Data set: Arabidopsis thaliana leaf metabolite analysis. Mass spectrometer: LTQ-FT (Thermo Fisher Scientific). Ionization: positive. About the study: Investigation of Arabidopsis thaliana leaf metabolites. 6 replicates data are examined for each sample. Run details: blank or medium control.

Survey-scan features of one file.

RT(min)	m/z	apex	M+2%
12.03	377.041	9.5e3	-
12.03	309.004	8.1e3	-
12.03	1101.642	4.3e3	-
12.16	821.906	5.3e3	-
12.17	249.206	1.5e4	-
12.22	311.995	1.4e4	-
12.24	611.287	7.2e3	-
12.25	607.264	4.3e3	-
12.27	380.032	1.7e4	-
12.27	249.206	1.5e4	-
12.27	236.184	1.5e4	-
12.28	307.996	3.9e3	-
12.28	818.413	3.6e3	-
12.28	376.031	3.4e3	-
12.42	810.888	5.6e3	-
12.44	311.995	1.4e4	-
12.46	249.206	1.6e4	-
12.49	1118.671	6.1e3	-
12.50	1101.643	7.0e3	-
12.50	810.386	6.7e3	-
12.50	609.264	6.5e3	-
12.52	249.206	1.3e4	-
12.55	311.996	8.7e3	-
12.55	379.038	7.5e3	-
12.60	611.287	8.8e3	-
12.61	249.206	1.2e4	-
12.61	271.188	7.3e3	-
12.61	1104.708	5.1e3	-
12.67	235.182	2.0e4	-
12.71	610.294	3.7e3	-
12.72	249.206	1.2e4	-
12.72	309.993	4.0e3	-
12.75	953.426	8.5e3	-
12.78	311.995	1.1e4	-
12.78	810.888	4.1e3	-
12.85	376.031	4.4e3	-
12.86	378.028	2.8e3	-
12.88	821.907	6.1e3	-
12.88	308.007	2.5e3	-
12.96	236.184	1.7e4	-
12.96	378.039	6.4e3	-
12.96	271.188	5.1e3	-
12.99	309.004	8.1e3	-
13.02	609.293	8.4e3	-
13.05	810.888	5.3e3	-
13.07	376.041	9.8e3	-
13.08	249.206	1.6e4	-
13.10	1101.643	5.0e3	-
13.13	311.995	1.4e4	-
13.14	377.041	8.7e3	-
13.18	818.412	7.4e3	-
13.19	249.206	1.5e4	-
13.30	236.184	1.5e4	-
13.30	611.287	7.9e3	-
13.30	610.293	4.4e3	-
13.33	1104.706	7.3e3	-
13.38	311.001	7.7e3	-
13.41	378.038	6.9e3	-
13.44	249.206	1.6e4	-
13.44	1104.705	4.4e3	-
13.44	1118.667	4.3e3	-
13.49	821.406	5.7e3	-
13.49	1148.758	5.5e3	-
13.52	379.038	8.2e3	-
13.54	307.996	5.0e3	-
13.55	1102.647	6.3e3	-
13.57	249.206	1.4e4	-
13.58	610.267	7.2e3	-
13.62	236.184	1.8e4	-
13.66	311.995	1.5e4	-
13.66	377.041	9.9e3	-
13.70	376.041	1.0e4	-
13.70	378.039	6.1e3	-
13.70	376.032	4.5e3	-
13.71	249.206	1.2e4	-
13.77	236.184	1.4e4	-
13.77	249.206	1.3e4	-
13.82	1101.643	6.7e3	-
13.85	607.264	7.6e3	-
13.90	236.184	1.7e4	-
13.90	821.907	7.3e3	-
13.93	307.996	3.7e3	-
13.96	311.995	1.5e4	-
13.97	1104.704	4.7e3	-
14.00	1118.666	4.4e3	-
14.00	309.993	4.0e3	-
14.07	609.292	9.6e3	-
14.10	1102.647	3.7e3	-
14.13	540.612	7.9e3	-
14.13	307.996	5.5e3	-
14.18	236.184	1.7e4	-
14.18	376.042	7.9e3	-
14.18	1101.644	6.1e3	-
14.24	309.993	4.7e3	-
14.26	379.038	6.7e3	-
14.27	249.206	1.2e4	-
14.27	311.001	6.5e3	-
14.30	271.188	6.6e3	-
14.30	810.387	6.1e3	-
14.32	311.995	1.5e4	-
14.32	376.042	7.4e3	-
14.35	377.041	9.9e3	-
14.40	376.031	3.2e3	-
14.44	376.042	1.0e4	-
14.52	311.995	1.5e4	-
14.54	1104.707	6.0e3	-
14.55	1124.626	8.4e3	-
14.57	249.206	1.4e4	-
14.57	307.996	4.7e3	-
14.58	1102.643	4.3e3	-
14.61	611.287	7.3e3	-
14.66	249.206	1.6e4	-
14.69	821.406	7.4e3	-
14.71	309.993	5.8e3	-
14.75	377.041	8.6e3	-
14.82	249.206	2.0e4	-
14.82	236.185	1.7e4	-
14.82	311.995	1.5e4	-
14.86	1148.759	7.3e3	-
14.88	609.300	3.8e3	-
14.89	821.906	4.3e3	-
14.91	953.443	9.7e3	-
14.91	607.265	7.4e3	-
14.91	271.188	4.9e3	-
14.93	376.031	3.1e3	-
14.97	818.412	7.0e3	-
15.03	236.184	1.8e4	-
15.08	271.188	6.3e3	-
15.10	810.887	3.9e3	-
15.18	311.995	1.5e4	-
15.18	1118.667	3.9e3	-
15.19	236.184	2.0e4	-
15.19	309.993	5.0e3	-
15.22	611.287	6.5e3	-
15.25	271.188	6.4e3	-
15.29	821.405	9.1e3	-
15.30	1102.644	4.1e3	-
15.32	378.039	6.6e3	-
15.43	235.177	1.3e4	-
15.44	376.031	3.8e3	-
15.46	1119.760	5.7e3	-
15.46	818.408	5.3e3	-
15.49	249.207	1.1e4	-
15.52	311.995	1.5e4	-
15.53	810.386	6.4e3	-
15.61	607.265	8.0e3	-
15.64	236.184	2.0e4	-
15.64	379.038	1.2e4	-
15.66	307.996	3.6e3	-
15.71	308.003	6.6e3	-
15.71	235.185	3.6e3	-
15.71	1102.644	3.4e3	-
15.71	1119.673	3.3e3	-
15.72	1148.764	7.7e3	-
15.77	249.207	1.1e4	-
15.78	810.887	6.2e3	-
15.80	377.041	8.4e3	-
15.83	378.028	5.6e3	-
15.85	821.906	6.8e3	-
15.86	249.206	1.5e4	-
15.86	311.995	1.4e4	-
15.88	1118.669	5.6e3	-
15.92	307.995	4.3e3	-
16.02	236.184	1.9e4	-
16.03	821.406	8.5e3	-
16.03	249.207	3.6e3	-
16.06	953.434	1.0e4	-
16.11	376.041	9.1e3	-
16.11	307.996	3.9e3	-
16.17	1102.647	4.4e3	-
16.20	311.001	7.6e3	-
16.22	236.184	2.0e4	-
16.22	378.039	6.3e3	-
16.22	607.265	5.4e3	-
16.28	249.206	1.4e4	-
16.34	811.388	3.2e3	-
16.36	271.188	6.7e3	-
16.39	1102.645	3.7e3	-
16.41	1148.760	6.8e3	-
16.42	311.001	4.4e3	-
16.45	1125.631	4.0e3	-
16.47	309.004	8.3e3	-
16.47	810.888	6.0e3	-
16.50	235.187	4.0e3	-
16.52	271.188	9.3e3	-
16.52	236.185	5.4e3	-
16.55	376.031	5.2e3	-
16.56	235.182	2.1e4	-
16.56	611.287	7.0e3	-
16.64	1104.706	7.9e3	-
16.65	953.432	9.1e3	-
16.65	378.029	4.4e3	-
16.67	249.206	1.4e4	-
16.72	307.996	4.5e3	-
16.76	609.264	5.6e3	-
16.76	811.446	4.8e3	-
16.83	235.183	1.9e4	-
16.83	376.041	1.3e4	-
16.83	309.993	3.9e3	-
16.89	249.206	1.7e4	-
